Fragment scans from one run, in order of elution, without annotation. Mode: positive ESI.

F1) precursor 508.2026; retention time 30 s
Dominant	120.0807 166.0860
Minor	167.0889
Trace	121.0847 149.0596 314.0765

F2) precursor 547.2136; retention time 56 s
Dominant	188.0706
Minor	189.0729 205.0971
Trace	146.0605 206.1002

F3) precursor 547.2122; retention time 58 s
Dominant	188.0703
Minor	146.0603 189.0731 205.0969
Trace	206.1003

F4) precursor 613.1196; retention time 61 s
Dominant	139.0393
Major	163.0385 265.0338
Minor	151.0385 181.0477 219.0305 247.0200 425.0862
Trace	140.0411 249.0387 261.0397 266.0362 275.0580 287.0535 299.0563 397.0596 407.0829 426.0890

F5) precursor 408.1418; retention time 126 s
Dominant	217.0694 241.0761
Major	232.0721
Minor	166.0450 194.0797 195.0875 204.0627 235.0787 287.0662 320.1061
Trace	144.0376 153.0420 175.0501 195.0594 196.0490 201.0710 210.0753 218.0729 223.0674 242.0795 269.0553 273.0512

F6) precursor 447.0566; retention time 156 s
Dominant	277.0334
Major	259.0221
Minor	278.0366 303.0095
Trace	109.0290 153.0165 231.0276 260.0219

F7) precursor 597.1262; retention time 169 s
Dominant	139.0387
Minor	163.0395 265.0368
Trace	140.0419 153.0212 165.0538 219.0280 247.0250 383.0787

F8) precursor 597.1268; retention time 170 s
Dominant	139.0385
Minor	163.0389 265.0359
Trace	140.0395 151.0419 165.0527 219.0287 221.0410

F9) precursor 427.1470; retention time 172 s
Dominant	253.0930
Major	207.0878
Minor	165.0898 254.0967
Trace	208.0894 427.1456

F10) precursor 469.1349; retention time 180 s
Dominant	139.0385
Minor	163.0384 181.0485
Trace	140.0428 145.0507 151.0399 153.0172 169.0483 207.0665

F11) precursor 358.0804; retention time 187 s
Dominant	147.0441
Minor	119.0473 257.0331
Trace	124.9920 148.0484 161.0136 170.9929 203.0258 231.0173 343.0873

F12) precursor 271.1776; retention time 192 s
Dominant	145.0491 202.1068
Major	123.1173
Minor	81.0712 99.0457 171.1244 258.1702
Trace	84.0824 95.0871 101.0259 102.0933 110.0978 140.1420 146.0588 151.0764 203.1100 240.1602

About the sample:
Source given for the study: food metagenome
Acquired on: maXis
This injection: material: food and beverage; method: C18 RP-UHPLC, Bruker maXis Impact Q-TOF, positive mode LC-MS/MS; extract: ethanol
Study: Global Foodomics dataset 3500
Keywords: food
MassIVE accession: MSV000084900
